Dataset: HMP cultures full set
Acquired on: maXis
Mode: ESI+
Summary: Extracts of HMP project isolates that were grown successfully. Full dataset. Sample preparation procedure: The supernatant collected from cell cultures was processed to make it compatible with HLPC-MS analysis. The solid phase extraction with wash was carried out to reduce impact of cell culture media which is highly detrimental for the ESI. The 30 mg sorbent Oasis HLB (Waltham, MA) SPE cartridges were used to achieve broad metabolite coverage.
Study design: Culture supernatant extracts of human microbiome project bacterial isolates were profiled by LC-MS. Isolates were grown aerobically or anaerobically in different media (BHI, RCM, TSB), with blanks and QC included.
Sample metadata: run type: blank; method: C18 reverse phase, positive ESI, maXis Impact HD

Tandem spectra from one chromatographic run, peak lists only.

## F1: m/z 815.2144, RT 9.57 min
91.0572  4
147.0648  8
149.0444  18
167.0552  14
207.0336  4
221.0849  15
225.0431  18
226.0441  4
239.0947  40
240.0958  9
241.0932  4
266.9991  8
281.0510  17
283.0314  4
285.0091  14
295.1021  4
299.0614  56
300.0626  14
301.0591  8
326.9648  3
344.9758  7
355.0699  100
356.0701  32
357.0684  17
359.0287  13
360.0281  5
373.0809  6
415.0374  14
416.0353  5
418.9933  5
429.0884  15
430.0894  6
431.0861  4
489.0558  4
503.1067  11
504.1064  5

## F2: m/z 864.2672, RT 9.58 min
149.0450  13
167.0548  8
207.0318  12
223.0624  26
224.0633  6
225.0426  34
226.0427  7
237.0790  100
238.0794  20
239.0875  11
265.0200  6
266.9989  21
267.9988  7
281.0501  21
282.0512  6
283.0319  7
285.0097  33
286.0105  7
297.0824  9
299.0609  50
300.0624  14
301.0616  7
341.0173  8
355.0695  64
356.0689  22
357.0662  11
359.0276  21
360.0287  7
371.1008  72
372.1022  22
373.0998  13
429.0890  23
445.1211  34
446.1209  13
447.1189  7
503.1051  12

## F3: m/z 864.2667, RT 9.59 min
147.0622  6
149.0439  24
167.0558  11
207.0319  14
223.0638  26
225.0428  41
226.0439  9
237.0789  100
238.0806  18
239.0876  13
266.9999  16
281.0499  17
283.0264  13
285.0087  30
286.0087  9
297.0820  16
298.0825  8
299.0611  44
300.0599  19
301.0612  10
343.0070  6
355.0707  74
356.0703  22
357.0659  20
359.0287  20
371.1009  88
372.1007  25
373.0946  13
374.1029  6
429.0895  22
430.0833  7
445.1189  21
446.1210  12
447.1205  9
503.1083  9
519.1422  6

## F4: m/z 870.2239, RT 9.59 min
207.0319  13
207.0617  5
223.0579  8
225.0481  9
226.0450  6
227.0349  5
237.0806  31
238.0787  5
239.0747  19
240.0954  5
268.9787  6
268.9975  5
285.0102  12
286.0113  8
287.0095  8
297.0837  10
299.0588  23
300.0616  15
301.0620  8
326.9691  5
355.0712  31
356.0698  11
357.0719  19
358.0660  5
359.0241  5
361.0291  7
371.1025  19
372.1017  18
373.1006  17
431.0858  9
445.1208  12
446.1224  9
447.1152  9
866.2962  5
868.2598  6
870.2241  100

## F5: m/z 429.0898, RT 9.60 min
80.9526  6
91.0549  14
123.0397  7
147.0642  22
149.0434  29
165.0653  5
167.0531  24
169.0497  8
170.0302  7
176.9665  8
180.9610  7
193.0765  6
208.0342  7
225.0419  18
255.9605  8
259.0777  6
268.9969  7
282.0563  9
285.0103  5
312.9579  6
321.9970  10
324.9837  12
325.9733  6
326.9700  9
341.0211  14
343.0006  14
344.9785  14
359.0274  100
359.9959  6
360.0271  13
361.0188  11
414.0638  9
416.0342  7
427.2204  5
427.2908  20
429.0869  36

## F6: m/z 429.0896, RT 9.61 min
90.9737  8
91.0558  20
126.0512  9
147.0676  10
151.0224  6
167.0570  41
190.0364  7
193.9777  9
225.0430  30
237.8688  7
242.9284  12
243.0941  8
273.1232  7
285.0350  7
299.0659  7
311.2951  8
324.9823  6
325.9815  6
341.0105  16
341.0763  8
342.9893  12
345.9832  6
359.0257  100
360.0317  10
360.0673  7
361.0202  5
384.9890  6
388.9729  5
405.9566  7
412.3640  6
415.0528  8
423.9728  6
427.1743  9
427.2610  6
427.3056  27
429.0910  34

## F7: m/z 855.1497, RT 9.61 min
101.0707  15
125.0807  9
147.0673  21
167.0548  23
221.0850  23
225.0421  35
227.0479  8
239.0995  22
251.9725  9
264.0919  9
281.0504  19
285.0031  35
286.0023  12
299.0640  19
301.0552  10
344.9799  16
355.0675  35
356.0813  16
357.0679  10
359.0218  26
371.0960  9
402.9824  11
415.0365  10
518.9445  10
541.1325  8
565.0796  12
577.1230  9
602.1870  9
851.2802  100
851.5152  9
852.2324  36
852.2767  71
852.5376  10
853.2509  53
853.5447  12
855.1464  84

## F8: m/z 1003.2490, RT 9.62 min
149.0422  4
223.0626  11
224.0655  6
225.0423  18
226.0421  6
239.0964  4
266.9987  8
281.0522  7
283.0339  5
285.0085  12
286.0085  7
287.0086  4
297.0853  9
299.0605  22
300.0604  10
301.0562  6
355.0679  20
356.0675  17
357.0681  11
359.0285  13
361.0256  5
371.1015  38
372.1002  20
373.1003  15
374.0990  8
429.0926  12
430.0861  6
431.0782  5
445.1216  18
446.1212  17
447.1206  10
448.1198  4
505.1045  5
999.2859  4
1001.2823  6
1003.2429  100

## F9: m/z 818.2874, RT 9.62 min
149.0453  30
167.0579  10
191.0005  15
207.0334  8
208.0288  10
225.0396  24
226.0453  22
239.0929  30
266.9998  25
281.0529  25
285.0097  36
299.0610  75
300.0606  28
301.0562  10
337.1163  8
341.0150  10
344.9800  11
355.0705  46
356.0697  27
357.0719  16
358.0641  9
359.0288  17
360.0343  17
371.0988  39
372.1001  14
415.0346  9
429.0792  16
430.0950  14
445.1217  12
503.1061  20
504.1095  12
798.2063  12
815.2657  8
815.3309  20
816.3395  20
818.2932  100

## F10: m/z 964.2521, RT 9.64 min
147.0646  19
149.0444  37
167.0550  25
207.0322  15
221.0843  25
225.0419  43
226.0437  10
239.0938  70
240.0971  16
241.0926  7
266.9998  12
281.0503  33
282.0529  9
283.0337  10
285.0100  21
295.1029  13
299.0615  100
300.0624  27
301.0602  16
326.9629  6
341.0162  11
344.9756  15
355.0690  74
356.0706  23
357.0639  13
359.0281  35
360.0287  12
361.0292  6
369.1207  9
415.0381  17
429.0886  73
430.0901  28
431.0895  15
503.1075  41
504.1076  20
505.1053  11

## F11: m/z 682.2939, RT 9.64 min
108.0555  8
149.0469  22
167.0526  22
178.9619  8
207.0324  11
225.0388  11
230.9824  9
267.0034  11
281.0429  23
283.0536  9
283.1257  16
285.0064  10
299.0615  11
300.0682  10
324.9856  9
326.9709  24
343.9998  12
344.9754  68
345.9757  11
346.9738  11
355.0702  20
359.0236  32
361.0299  12
415.0405  61
415.0940  8
416.0312  34
417.0316  8
431.0669  100
432.0597  13
433.0646  14
445.1166  14
489.0439  10
490.0609  8
503.1046  63
504.1125  41
505.1078  9

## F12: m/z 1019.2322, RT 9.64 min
147.0662  8
149.0448  16
167.0549  8
207.0343  5
221.0849  8
223.0600  12
224.0638  4
225.0436  32
237.0778  14
239.0963  22
240.0923  11
266.9971  9
281.0505  7
283.0443  6
285.0071  8
299.0615  29
300.0584  16
341.0155  8
344.9724  10
355.0692  26
356.0655  10
359.0286  19
400.9844  5
415.0399  7
429.0909  18
430.0935  8
489.0500  4
503.1054  10
541.1185  14
1015.2525  5
1015.3008  6
1015.3407  6
1016.3154  10
1017.2923  11
1017.4240  5
1019.2283  100

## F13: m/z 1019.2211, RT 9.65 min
147.0649  16
149.0437  24
167.0560  14
207.0304  10
221.0866  10
223.0793  5
225.0403  24
226.0428  8
237.0804  8
239.1026  8
250.9688  5
281.0472  12
282.0498  5
283.0321  10
285.0120  11
295.1018  6
299.0601  37
301.0614  9
344.9802  9
346.9734  5
355.0685  32
356.0775  11
359.0281  17
369.1199  6
415.0362  10
429.0878  35
430.0906  10
431.0849  6
475.0002  7
503.1054  18
504.1088  12
505.1037  7
541.1170  9
1015.3234  5
1017.3055  5
1019.2194  100

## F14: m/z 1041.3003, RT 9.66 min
147.0664  15
149.0442  35
167.0544  29
221.0852  19
223.0639  25
225.0454  34
226.0486  12
239.0969  32
267.0038  21
268.0028  13
268.9749  14
281.0523  14
283.0324  15
285.0112  58
286.0102  17
295.1000  13
299.0598  91
300.0677  25
301.0544  12
341.0186  36
355.0710  86
356.0703  38
357.0684  16
359.0274  56
360.0307  22
371.0997  100
372.1000  37
373.0835  13
373.1107  18
429.0895  57
430.0876  17
431.0841  14
445.1256  46
446.1241  12
503.1029  27
505.1069  15

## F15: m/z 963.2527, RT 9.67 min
147.0651  21
149.0447  44
167.0551  27
207.0330  15
221.0846  27
225.0426  56
226.0437  10
239.0952  78
240.0959  15
241.0942  8
266.9992  13
281.0511  29
282.0502  7
283.0316  10
285.0100  20
295.1033  17
299.0613  100
300.0610  29
301.0592  16
326.9671  8
341.0176  11
344.9759  15
355.0698  73
356.0718  21
357.0672  12
359.0282  38
360.0298  13
361.0229  8
369.1208  11
415.0354  15
429.0890  71
430.0902  27
431.0870  13
503.1077  46
504.1071  17
505.1041  10

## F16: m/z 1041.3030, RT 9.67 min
149.0448  18
167.0552  24
207.0289  10
221.0868  13
223.0633  15
224.0618  10
225.0438  46
239.0967  30
266.9988  33
268.9791  15
281.0524  32
282.0526  12
283.0271  14
285.0066  34
286.0121  13
287.0058  10
299.0614  74
300.0607  25
301.0610  9
341.0179  32
342.9951  10
355.0702  100
356.0717  31
357.0668  21
359.0284  62
360.0258  24
361.0223  12
371.1027  82
372.1022  31
429.0925  30
430.0888  28
445.1171  40
446.1195  25
447.1200  15
503.1069  33
504.0992  19

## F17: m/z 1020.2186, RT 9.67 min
147.0652  21
149.0451  25
167.0551  18
169.0517  12
205.0503  11
207.0301  11
221.0883  23
223.0630  12
225.0443  21
239.0941  58
240.0936  11
281.0523  29
283.0345  9
285.0094  16
296.1053  12
299.0607  62
300.0619  22
326.9630  10
341.0183  12
344.9756  15
355.0690  47
356.0701  18
359.0320  35
369.1184  10
415.0381  10
419.0027  10
429.0904  55
430.0910  31
431.0870  16
503.1092  40
504.1138  15
505.1034  9
541.1235  24
615.1525  10
1018.2783  13
1020.2286  100

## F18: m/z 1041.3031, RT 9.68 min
149.0479  23
167.0551  24
207.0289  20
223.0626  23
225.0414  30
239.0961  15
266.9962  18
268.9842  16
281.0536  24
282.0554  10
285.0096  49
299.0631  63
300.0586  22
341.0168  26
344.9725  14
355.0678  100
356.0714  28
357.0691  16
359.0281  54
360.0307  28
361.0291  14
371.1040  67
372.1026  32
373.0906  12
402.9845  9
415.0325  10
429.0872  42
430.0923  20
431.0803  9
445.1191  48
446.1178  17
447.1205  11
503.1069  45
504.1093  10
505.1047  12
1038.1930  12

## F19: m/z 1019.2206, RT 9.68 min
91.0571  7
147.0656  9
149.0428  11
167.0523  8
168.0660  5
207.0325  14
209.0149  5
221.0853  20
223.0625  7
225.0441  28
239.0953  23
267.0002  5
281.0488  20
283.0270  7
285.0090  17
299.0625  40
300.0661  19
301.0587  7
341.0241  6
344.9774  6
355.0686  36
359.0276  16
360.0284  5
400.9882  6
415.0369  6
429.0868  25
430.1034  7
460.9590  6
503.1046  13
541.1278  7
713.0895  5
1015.2426  8
1015.3111  21
1016.3224  10
1017.2855  20
1019.2234  100

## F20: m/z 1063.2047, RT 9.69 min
80.9466  16
82.9418  4
83.0587  8
87.0549  10
149.0446  7
151.0442  5
207.0350  7
223.0633  8
225.0420  14
239.0938  4
281.0451  6
285.0082  8
299.0565  8
341.0397  5
356.0677  4
359.0320  5
360.0296  6
371.1010  8
372.1012  5
418.9912  9
445.1175  4
490.0620  4
582.0994  6
1003.2438  100
1003.5269  5
1004.2439  87
1005.2440  89
1005.3213  4
1006.2415  34
1007.2419  13
1008.2515  12
1009.2582  4
1060.3392  7
1061.2267  20
1061.3076  15
1063.2095  98

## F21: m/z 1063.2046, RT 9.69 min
80.9478  4
87.0555  8
149.0423  4
167.0578  4
207.0323  4
221.0825  4
223.0641  11
225.0413  3
299.0607  6
355.0698  6
356.0694  3
359.0319  3
371.1022  7
372.1099  7
416.0416  3
432.0739  4
489.0609  3
507.0857  4
565.0707  4
579.1096  4
580.0984  3
581.1069  4
653.1343  3
654.1309  4
1003.2402  50
1004.2465  52
1004.3269  4
1005.2480  41
1006.2449  21
1007.2433  17
1059.3156  6
1060.2478  3
1060.3337  3
1061.2111  16
1061.3062  15
1063.2089  100

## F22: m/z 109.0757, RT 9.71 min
88.0034  10
109.0765  100

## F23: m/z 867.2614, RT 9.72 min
101.0635  4
149.0454  4
224.0633  4
225.0490  5
226.0409  3
239.0961  6
283.0323  4
285.0175  6
297.0931  4
299.0615  7
300.0562  3
312.0999  3
342.9991  3
355.0749  15
356.0667  5
357.0659  11
359.0344  4
371.0959  5
372.1039  5
373.0918  3
415.0335  4
429.1037  3
430.0913  3
446.1140  3
505.1003  5
506.0873  4
554.0292  3
564.0751  5
579.1133  4
639.0647  3
655.1185  4
863.3141  15
864.2773  7
864.3255  17
865.2888  23
867.2637  100

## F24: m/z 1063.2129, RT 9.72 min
75.0415  3
80.9473  3
87.0561  3
101.0745  4
149.0417  3
207.0262  6
223.0660  6
282.0485  4
299.0620  7
300.0585  3
345.0129  4
355.0670  10
356.0731  6
357.0590  4
371.0948  4
372.0921  4
417.0258  3
418.9999  5
419.9899  3
445.1194  4
460.9445  3
506.0700  3
507.0730  3
544.1257  3
565.0747  3
1003.2473  14
1004.2499  12
1005.2387  15
1006.2368  5
1031.6791  3
1059.3112  5
1059.3625  5
1060.3593  3
1060.4518  3
1061.3035  12
1063.2107  100

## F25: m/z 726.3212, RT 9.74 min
91.0580  8
147.0634  15
149.0452  16
167.0539  7
285.0126  7
299.0587  11
326.9643  24
343.0034  7
344.9786  53
345.9790  27
346.9731  14
359.0200  17
384.9550  17
400.9841  36
401.9842  10
402.9680  24
403.0154  7
415.0384  34
416.0347  33
417.0352  8
418.9970  56
419.9978  28
420.9915  10
430.0880  10
433.0502  29
489.0562  100
490.0551  51
491.0524  23
492.0560  8
505.0870  84
506.0857  47
507.0796  17
508.0702  7
509.0838  7
548.1259  7
685.4360  12

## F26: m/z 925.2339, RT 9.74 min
149.0443  11
167.0555  7
207.0331  8
223.0623  13
225.0500  7
226.0418  8
227.0414  6
237.0811  9
239.0962  16
245.9362  6
247.9316  7
266.9988  9
283.0303  8
285.0105  7
299.0598  21
355.0692  19
359.0256  15
371.0995  24
415.0320  11
419.0046  9
429.0935  14
445.1094  8
446.1093  8
519.0968  12
565.9636  7
593.1189  7
594.1224  7
637.0941  12
639.1196  7
677.9633  12
789.9747  7
790.0034  7
922.0111  100
923.0096  26
923.2853  8
923.3463  11

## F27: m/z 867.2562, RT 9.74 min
75.0430  9
91.0534  5
101.0719  8
208.0386  10
221.0789  7
223.0652  7
226.0520  7
239.0927  6
281.0466  10
283.0314  7
285.0095  10
287.0113  9
297.0769  7
297.0963  8
299.0631  23
300.0647  7
301.0631  8
355.0666  15
356.0724  12
357.0752  8
360.0415  6
374.1024  8
401.9863  10
420.0081  7
429.0868  8
476.0176  6
759.0581  8
863.2195  13
863.2817  29
863.3143  22
864.2220  18
864.3083  10
864.3421  12
865.2059  9
865.3056  26
867.2625  100

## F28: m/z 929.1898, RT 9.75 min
147.0675  2
149.0459  2
167.0538  2
181.0706  2
223.0620  2
225.0424  4
226.0441  2
237.0806  3
239.0970  2
285.0182  2
299.0515  3
300.0591  2
355.0679  4
356.0659  5
357.0653  2
360.0235  2
371.1038  4
372.1031  7
373.1070  2
429.0853  3
430.0864  3
446.1286  3
476.0098  2
521.0980  2
565.0825  2
637.0888  2
638.0856  3
639.0853  3
884.2610  2
891.1953  2
893.1874  2
925.3204  21
926.3169  17
927.2302  9
927.3173  11
929.1876  100

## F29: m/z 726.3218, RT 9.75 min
91.0581  11
147.0614  21
149.0389  11
167.0574  21
207.0282  8
223.0637  24
225.0467  13
239.0976  11
326.9693  30
327.9671  21
344.9740  100
345.9762  21
346.9709  12
359.0272  18
384.9584  19
400.9867  50
401.9807  13
402.9695  17
403.9918  12
415.0350  36
416.0359  15
417.0362  14
418.9936  52
419.9954  29
420.9969  9
433.0434  17
489.0565  67
490.0564  47
491.0545  18
492.0555  17
505.0878  68
506.0844  33
507.0763  19
548.1306  9
671.2225  13
685.4315  8

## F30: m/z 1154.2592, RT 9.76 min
91.0574  3
111.0902  2
138.9017  2
207.0535  2
223.0666  2
224.0659  3
225.0523  3
239.0931  2
267.0027  2
286.0171  3
289.0011  2
299.0615  2
301.0690  2
345.9731  2
355.0690  5
356.0538  4
371.0939  2
401.9999  3
419.9948  2
431.0765  2
445.1199  3
447.1213  3
448.1173  2
449.1212  2
466.1176  2
824.1132  2
931.1941  2
987.1990  2
1065.2103  2
1118.4061  2
1142.3650  2
1151.2557  3
1151.3138  3
1152.1566  4
1152.2159  2
1154.2596  100

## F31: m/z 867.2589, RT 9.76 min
147.0647  10
192.9807  10
214.9844  10
225.0461  13
237.0799  12
239.0941  7
281.0446  24
283.0246  13
284.0651  9
285.0085  27
286.0212  13
299.0621  21
300.0490  7
301.0678  12
341.0182  12
342.0202  9
343.0091  8
355.0681  7
356.0659  12
357.0672  15
361.0276  16
371.1112  9
400.9760  7
420.9920  10
429.0870  10
430.0875  13
445.1148  11
564.0383  10
863.2546  37
863.3307  16
864.2236  39
864.3229  20
865.2296  25
865.3018  55
865.3822  8
867.2568  100

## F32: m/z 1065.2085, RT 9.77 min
101.0671  3
110.0602  4
150.0459  4
167.0538  5
169.0551  3
213.9782  3
224.0636  5
225.0451  8
266.9923  7
299.0439  3
300.0654  4
301.0807  3
304.8217  4
355.0645  11
373.0957  4
420.0171  5
431.0864  5
432.0871  5
447.1117  3
492.0594  3
520.1593  6
657.1184  3
929.1858  3
929.3027  4
1003.2348  6
1004.2474  5
1005.2461  6
1008.2661  4
1046.2574  5
1061.1482  3
1061.3218  11
1061.7399  3
1062.2269  5
1062.3024  10
1063.2083  98
1065.2048  100

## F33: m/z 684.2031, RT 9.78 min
147.0649  6
149.0454  16
167.0548  16
207.0324  12
221.0849  14
223.0624  7
225.0419  23
226.0453  5
239.0951  36
240.0971  5
266.9981  10
268.9847  4
281.0507  11
285.0073  13
295.1021  11
299.0632  16
300.0623  4
301.0599  5
313.1143  5
341.0179  9
343.0070  3
344.9731  4
355.0694  41
356.0695  15
357.0711  8
359.0290  34
360.0275  6
361.0262  6
418.9970  8
429.0893  100
430.0893  33
431.0865  23
432.0900  6
489.0553  6
490.0607  3
684.2007  25

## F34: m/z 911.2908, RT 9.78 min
101.0712  7
149.0408  4
221.0852  3
223.0457  3
225.0536  6
238.0769  3
239.0948  3
248.9829  3
267.0002  5
286.0156  3
299.0617  5
311.0971  3
344.9733  3
355.0734  10
356.0596  4
359.0363  6
373.0854  3
373.1109  3
401.9700  6
415.0564  3
416.0315  3
417.0385  4
419.0162  3
476.9975  3
639.0842  4
640.1019  4
712.1017  3
714.1149  3
729.1486  4
855.2143  3
867.2400  3
907.2805  17
908.3033  27
909.1879  4
909.2999  19
911.2881  100

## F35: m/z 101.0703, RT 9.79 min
100.0709  11
100.1108  5
100.5088  12
101.0698  100

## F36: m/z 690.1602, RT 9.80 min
75.0426  6
149.0439  12
167.0557  10
168.0558  6
225.0435  14
226.0388  11
227.0381  6
239.0958  20
240.0963  11
241.0944  16
267.9989  6
268.9892  6
284.0454  5
287.0113  5
297.0904  5
299.0655  5
300.0643  5
301.0579  15
302.0577  5
343.0184  7
355.0744  13
356.0727  12
357.0688  15
358.0686  12
359.0281  9
360.0301  15
361.0272  16
363.0227  7
429.0856  13
430.0887  18
431.0874  41
432.0860  40
433.0885  16
687.1990  18
688.2034  14
690.1594  100

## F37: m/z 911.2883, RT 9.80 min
150.0664  2
193.9958  2
202.0826  2
207.0365  2
225.0388  3
241.1058  2
242.1381  2
285.0319  2
287.1996  2
299.0599  4
299.0965  2
328.9677  2
341.0043  2
342.0206  2
344.0033  3
358.0560  3
360.0357  2
369.0447  2
430.0963  2
431.0702  5
482.9439  3
490.0736  2
566.0831  2
711.1174  2
714.1107  2
851.2330  2
853.2250  2
856.1422  2
869.2336  4
892.5479  2
907.2912  49
907.5212  2
908.2943  41
909.1986  6
909.2928  46
911.2908  100

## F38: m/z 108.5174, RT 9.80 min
107.9719  50
108.0495  44
108.0635  72
108.0813  100

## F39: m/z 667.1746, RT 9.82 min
91.0575  19
147.0649  17
148.0679  8
149.0467  25
167.0548  20
207.0319  8
209.0110  10
221.0858  7
223.0628  18
225.0415  41
226.0406  7
239.0948  45
240.0942  11
267.0016  12
268.9799  7
281.0522  12
283.0281  8
285.0081  18
299.0615  21
324.9860  7
325.9870  6
341.0210  20
342.0197  8
342.9921  8
355.0678  54
356.0680  12
357.0661  16
359.0280  68
360.0323  29
361.0246  8
362.0301  8
418.9938  19
429.0880  100
430.0888  30
431.0836  21
489.0572  9

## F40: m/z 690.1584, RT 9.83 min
147.0646  7
149.0445  10
150.0447  4
151.0430  4
167.0551  6
221.0841  7
223.0764  4
225.0416  15
226.0441  8
227.0394  7
239.0954  12
240.0950  8
241.0923  8
266.9965  4
285.0092  4
287.0051  4
299.0619  6
301.0607  4
344.9912  4
355.0718  5
356.0698  7
357.0646  14
358.0686  7
359.0257  8
360.0274  9
361.0278  13
362.0258  8
402.9753  5
429.0863  5
430.0899  17
431.0853  26
432.0859  24
433.0880  5
687.1984  12
688.1952  5
690.1580  100
